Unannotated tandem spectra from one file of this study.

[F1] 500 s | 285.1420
strong (>30%): 86.096
medium (5-30%): 71.073 198.037 240.084 285.142
